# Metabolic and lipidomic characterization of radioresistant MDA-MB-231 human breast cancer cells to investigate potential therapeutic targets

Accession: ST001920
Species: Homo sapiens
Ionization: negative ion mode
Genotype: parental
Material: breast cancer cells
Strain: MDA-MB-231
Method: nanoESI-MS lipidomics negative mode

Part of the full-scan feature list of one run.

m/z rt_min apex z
635.3 0.78 2.2e3 -
550.2 0.78 4.6e3 -
808.9 0.78 3.6e3 -
634.3 0.78 2.6e3 -
651.1 0.78 2.3e3 -
1064.8 0.78 2.2e3 -
620.0 0.78 2.1e3 -
578.2 0.79 5.6e3 -
592.4 0.79 4.0e3 -
615.6 0.79 3.9e3 -
783.8 0.79 3.3e3 -
750.6 0.79 2.9e3 -
1068.5 0.79 2.5e3 -
857.6 0.79 2.4e3 -
641.4 0.79 2.2e3 -
862.5 0.79 2.2e3 -
1062.4 0.79 2.1e3 -
775.6 0.79 3.2e3 -
631.0 0.79 2.9e3 -
746.5 0.79 2.2e3 -
812.4 0.79 2.2e3 -
838.5 0.79 2.2e3 1
886.7 0.79 4.3e3 -
757.7 0.79 3.3e3 -
774.5 0.79 2.8e3 -
749.5 0.79 2.2e3 -
609.6 0.79 4.1e3 -
606.7 0.79 3.4e3 -
639.9 0.79 2.8e3 -
509.9 0.79 2.8e3 -
1038.5 0.79 2.8e3 -
722.5 0.79 2.6e3 -
636.2 0.79 2.5e3 -
811.7 0.79 2.5e3 -
608.5 0.79 5.7e3 -
761.8 0.79 3.8e3 -
540.2 0.79 3.3e3 -
719.6 0.79 2.7e3 1
1040.5 0.79 2.4e3 -
764.5 0.79 2.4e3 -
844.5 0.79 2.2e3 -
508.2 0.80 2.6e3 -
617.8 0.80 2.5e3 -
599.2 0.80 2.5e3 -
579.3 0.80 3.4e3 -
783.4 0.80 2.6e3 -
1086.6 0.80 2.3e3 1
1066.2 0.80 2.3e3 -
777.6 0.80 2.2e3 -
596.7 0.80 4.0e3 -
557.3 0.80 3.7e3 -
1066.4 0.80 2.6e3 -
859.7 0.80 2.6e3 -
1038.8 0.80 2.5e3 -
1060.5 0.80 2.3e3 -
1014.8 0.80 2.2e3 -
602.0 0.80 2.2e3 -
591.1 0.80 4.5e3 -
831.5 0.80 2.9e3 -
596.3 0.80 5.8e3 -
807.9 0.80 5.5e3 -
886.6 0.80 5.3e3 -
748.6 0.80 5.2e3 -
539.3 0.80 5.0e3 -
567.6 0.80 3.8e3 -
577.3 0.80 3.4e3 -
630.5 0.80 3.3e3 -
834.6 0.80 3.2e3 -
883.6 0.80 2.3e3 -
647.4 0.80 2.1e3 -
508.6 0.81 3.4e3 -
819.5 0.81 3.4e3 -
512.1 0.81 2.7e3 -
832.1 0.81 2.6e3 -
599.2 0.81 2.5e3 -
791.5 0.81 2.3e3 -
1042.6 0.81 2.2e3 -
538.2 0.81 5.7e3 -
759.4 0.81 4.4e3 -
556.6 0.81 4.3e3 -
590.1 0.81 4.2e3 -
761.5 0.81 4.1e3 -
836.6 0.81 4.0e3 -
809.4 0.81 3.9e3 -
718.7 0.81 3.8e3 1
776.6 0.81 2.6e3 -
1042.6 0.81 2.3e3 -
548.8 0.81 2.2e3 -
1038.6 0.81 2.2e3 -
648.2 0.81 2.2e3 -
612.1 0.81 5.2e3 -
608.1 0.81 5.0e3 -
818.5 0.81 4.0e3 1
774.6 0.81 3.2e3 -
577.5 0.81 2.8e3 -
507.1 0.81 2.6e3 -
834.1 0.81 2.5e3 -
791.4 0.81 2.3e3 -
1087.9 0.81 2.2e3 -
641.1 0.81 2.2e3 -
567.2 0.81 4.7e3 -
614.8 0.81 2.5e3 -
1062.5 0.81 2.5e3 -
857.8 0.81 2.1e3 -
807.9 0.82 5.6e3 -
534.4 0.82 4.8e3 -
613.3 0.82 3.8e3 -
1067.0 0.82 2.5e3 -
812.6 0.82 2.2e3 -
568.2 0.82 5.8e3 -
836.7 0.82 3.6e3 -
758.9 0.82 3.2e3 -
551.4 0.82 3.1e3 -
642.2 0.82 2.8e3 -
862.6 0.82 2.7e3 -
1067.4 0.82 2.4e3 -
792.5 0.82 2.3e3 1
790.9 0.82 2.2e3 -
553.2 0.82 2.1e3 -
807.2 0.82 4.2e3 -
818.5 0.82 3.6e3 1
810.1 0.82 3.2e3 -
719.7 0.82 2.9e3 -
809.9 0.82 2.9e3 -
806.0 0.82 2.8e3 -
810.7 0.82 2.7e3 -
635.2 0.82 2.5e3 -
746.6 0.82 2.3e3 -
862.6 0.82 2.3e3 -
773.6 0.82 2.2e3 -
1096.8 0.82 2.1e3 -
863.8 0.82 5.0e3 -
510.3 0.82 3.6e3 -
783.9 0.82 3.3e3 -
600.1 0.82 2.8e3 -
633.2 0.82 3.3e3 -
581.1 0.82 3.2e3 -
805.6 0.82 3.0e3 -
832.5 0.82 2.9e3 -
812.5 0.82 2.4e3 -
634.6 0.82 2.3e3 -
1014.4 0.82 2.2e3 -
627.2 0.82 2.1e3 -
618.2 0.83 3.7e3 -
1065.9 0.83 2.5e3 -
832.7 0.83 2.4e3 -
1015.5 0.83 2.2e3 -
539.1 0.83 5.7e3 -
612.1 0.83 4.2e3 -
588.8 0.83 4.2e3 -
590.3 0.83 4.0e3 -
861.6 0.83 3.6e3 -
864.6 0.83 3.5e3 1
887.0 0.83 3.2e3 -
804.6 0.83 2.7e3 -
1066.5 0.83 2.6e3 -
778.6 0.83 2.2e3 -
583.1 0.84 5.3e3 -
577.6 0.84 3.3e3 -
552.3 0.84 3.1e3 -
1040.6 0.84 2.9e3 -
749.7 0.84 2.5e3 -
722.6 0.84 2.5e3 -
507.2 0.84 2.2e3 -
913.6 0.84 2.1e3 -
631.0 0.84 2.8e3 -
581.1 0.84 2.6e3 -
630.2 0.84 2.4e3 -
761.5 0.84 4.5e3 -
609.8 0.84 4.0e3 -
534.2 0.84 3.9e3 -
580.6 0.84 3.4e3 -
636.2 0.84 2.2e3 -
560.0 0.85 4.4e3 -
550.8 0.85 2.7e3 -
637.1 0.85 2.5e3 -
718.6 0.85 3.6e3 -
599.8 0.85 2.6e3 -
719.6 0.85 3.0e3 -
622.2 0.85 2.8e3 -
775.6 0.85 2.6e3 -
722.7 0.85 2.3e3 -
601.2 0.85 2.1e3 -
600.3 0.85 3.1e3 -
1062.9 0.85 2.6e3 1
808.2 0.85 4.7e3 -
597.2 0.85 3.2e3 -
549.8 0.85 2.9e3 -
1066.7 0.85 2.8e3 -
484.3 0.85 2.1e3 -
1063.7 0.86 2.2e3 -
510.9 0.86 4.1e3 -
511.3 0.86 4.0e3 -
590.9 0.86 3.1e3 -
598.5 0.86 2.2e3 -
595.2 0.86 5.0e3 -
510.2 0.86 2.9e3 -
615.5 0.86 2.8e3 -
833.5 0.86 2.8e3 1
1085.1 0.86 2.1e3 -
608.1 0.86 5.8e3 -
583.8 0.86 5.0e3 -
606.3 0.86 3.2e3 -
560.3 0.86 4.8e3 -
588.0 0.86 4.3e3 -
576.0 0.86 3.7e3 -
640.0 0.86 3.1e3 -
635.0 0.86 2.5e3 -
624.2 0.86 2.4e3 -
589.5 0.86 2.4e3 -
508.2 0.86 2.2e3 -
863.7 0.87 4.4e3 -
560.5 0.87 3.7e3 -
550.4 0.87 2.9e3 -
509.2 0.87 5.7e3 -
576.9 0.87 2.4e3 -
552.1 0.87 3.1e3 -
618.4 0.87 2.4e3 -
581.8 0.87 2.4e3 -
774.6 0.87 2.1e3 -
560.2 0.87 4.6e3 -
861.6 0.87 3.7e3 -
588.4 0.87 3.1e3 -
540.2 0.87 3.0e3 -
626.2 0.87 2.8e3 1
805.8 0.87 2.1e3 -
580.2 0.88 3.7e3 -
1067.5 0.88 2.7e3 -
762.1 0.88 2.4e3 -
642.0 0.88 2.2e3 -
568.7 0.88 2.2e3 -
637.1 0.88 2.2e3 -
590.2 0.88 4.4e3 -
508.6 0.88 3.6e3 -
581.3 0.88 2.8e3 -
859.5 0.88 2.1e3 -
556.7 0.88 4.0e3 -
784.7 0.88 2.2e3 -
634.0 0.88 2.2e3 -
558.2 0.88 3.6e3 -
549.2 0.88 2.8e3 -
512.2 0.88 2.6e3 -
609.9 0.88 5.5e3 -
863.9 0.88 4.3e3 -
593.2 0.88 3.5e3 -
888.7 0.88 3.2e3 -
582.9 0.89 5.5e3 -
593.2 0.89 3.4e3 -
886.3 0.89 2.9e3 -
807.6 0.89 4.9e3 -
785.1 0.89 3.8e3 -
580.7 0.89 2.8e3 -
721.6 0.89 2.4e3 -
535.9 0.90 5.5e3 -
568.2 0.90 5.2e3 -
607.5 0.90 3.9e3 -
591.8 0.90 3.4e3 -
750.7 0.90 2.4e3 -
611.2 0.90 5.5e3 -
818.4 0.90 3.0e3 -
600.0 0.90 2.7e3 -
773.6 0.90 2.3e3 -
776.7 0.90 2.2e3 -
596.5 0.90 4.6e3 -
550.2 0.90 4.0e3 -
886.8 0.90 3.8e3 -
606.4 0.90 3.2e3 -
1064.6 0.90 2.4e3 -
883.6 0.90 2.1e3 -
761.2 0.90 5.0e3 -
590.3 0.90 4.3e3 -
549.3 0.90 3.0e3 -
764.6 0.90 2.1e3 -
790.2 0.91 3.4e3 -
556.4 0.91 2.8e3 -
622.5 0.91 2.7e3 -
649.0 0.91 2.4e3 -
861.9 0.91 2.2e3 -
722.5 0.91 2.2e3 -
507.1 0.91 2.1e3 -
835.6 0.91 4.5e3 -
616.4 0.91 3.7e3 -
611.5 0.91 3.4e3 -
592.2 0.91 4.7e3 -
552.3 0.91 3.3e3 -
509.6 0.91 3.1e3 -
616.6 0.91 3.0e3 -
634.1 0.91 2.4e3 -
579.0 0.91 2.4e3 -
811.8 0.91 2.1e3 1
776.6 0.91 2.8e3 -
1040.6 0.91 2.6e3 -
721.5 0.91 2.5e3 -
576.2 0.92 3.8e3 -
557.5 0.92 3.1e3 -
618.1 0.92 2.9e3 -
637.1 0.92 2.7e3 1
610.8 0.92 5.2e3 -
568.4 0.92 5.2e3 -
863.5 0.92 4.5e3 -
550.1 0.92 3.7e3 -
581.7 0.92 2.6e3 -
774.5 0.92 2.5e3 -
601.3 0.92 2.3e3 -
747.3 0.92 3.0e3 -
599.8 0.92 2.7e3 -
578.2 0.92 5.7e3 -
789.7 0.92 5.1e3 -
888.6 0.92 4.2e3 -
718.6 0.92 4.0e3 1
551.1 0.92 3.7e3 -
1063.9 0.92 3.5e3 -
833.5 0.92 2.7e3 -
1095.6 0.92 2.4e3 -
749.5 0.92 2.4e3 -
637.2 0.92 2.2e3 -
617.4 0.92 2.2e3 -
791.4 0.92 2.2e3 1
890.7 0.92 2.1e3 -
557.1 0.93 4.3e3 -
808.3 0.93 3.9e3 -
784.3 0.93 3.6e3 -
818.6 0.93 3.1e3 -
819.5 0.93 2.9e3 -
832.7 0.93 2.6e3 -
577.4 0.93 2.5e3 -
789.2 0.93 5.6e3 -
560.0 0.93 3.2e3 -
834.1 0.93 2.7e3 -
619.1 0.93 2.3e3 -
808.7 0.93 4.1e3 -
758.1 0.93 3.9e3 -
833.4 0.93 2.9e3 -
821.5 0.93 2.2e3 -
613.9 0.93 2.2e3 -
538.5 0.93 4.7e3 -
577.2 0.93 3.2e3 -
580.9 0.93 3.2e3 -
568.7 0.93 3.0e3 -
622.3 0.93 2.4e3 -
804.5 0.93 2.3e3 -
592.8 0.93 2.2e3 -
534.2 0.93 4.1e3 -
560.0 0.93 3.7e3 -
631.0 0.93 3.2e3 -
746.5 0.93 2.5e3 -
639.2 0.93 2.2e3 -
595.2 0.94 5.4e3 -
558.7 0.94 5.3e3 -
614.1 0.94 5.1e3 -
831.7 0.94 3.0e3 -
776.0 0.94 2.2e3 -
775.6 0.94 3.3e3 -
805.4 0.94 2.9e3 -
1066.1 0.94 2.8e3 -
593.5 0.94 2.8e3 -
749.7 0.94 2.3e3 -
1063.6 0.94 2.2e3 -
863.5 0.94 4.8e3 -
808.1 0.94 4.7e3 -
613.1 0.94 4.0e3 -
600.3 0.94 3.2e3 -
589.5 0.94 2.6e3 -
579.8 0.94 2.4e3 -
1066.2 0.94 2.2e3 -
638.5 0.94 2.1e3 -
511.1 0.94 4.7e3 -
567.2 0.94 3.9e3 -
836.5 0.94 3.6e3 -
809.6 0.94 3.4e3 -
626.2 0.94 3.1e3 -
750.6 0.94 2.9e3 -
615.2 0.94 2.7e3 -
1088.8 0.94 2.3e3 1
642.1 0.94 2.2e3 -
616.0 0.94 5.3e3 1
591.1 0.94 3.9e3 -
613.3 0.94 3.7e3 -
818.1 0.94 3.0e3 -
889.6 0.94 2.9e3 -
640.4 0.94 2.4e3 -
608.2 0.95 5.6e3 -
596.2 0.95 5.4e3 -
790.4 0.95 3.8e3 -
818.4 0.95 3.5e3 -
569.3 0.95 2.8e3 -
774.4 0.95 2.5e3 -
820.4 0.95 2.3e3 1
634.9 0.95 2.3e3 -
1059.9 0.95 2.2e3 -
812.5 0.95 2.2e3 -
569.2 0.95 2.9e3 -
623.2 0.95 2.2e3 -
761.2 0.95 4.8e3 1
623.9 0.95 2.2e3 -
1064.6 0.95 2.1e3 -
589.2 0.95 4.4e3 -
578.9 0.95 3.1e3 -
775.4 0.95 2.2e3 -
536.3 0.96 5.2e3 -
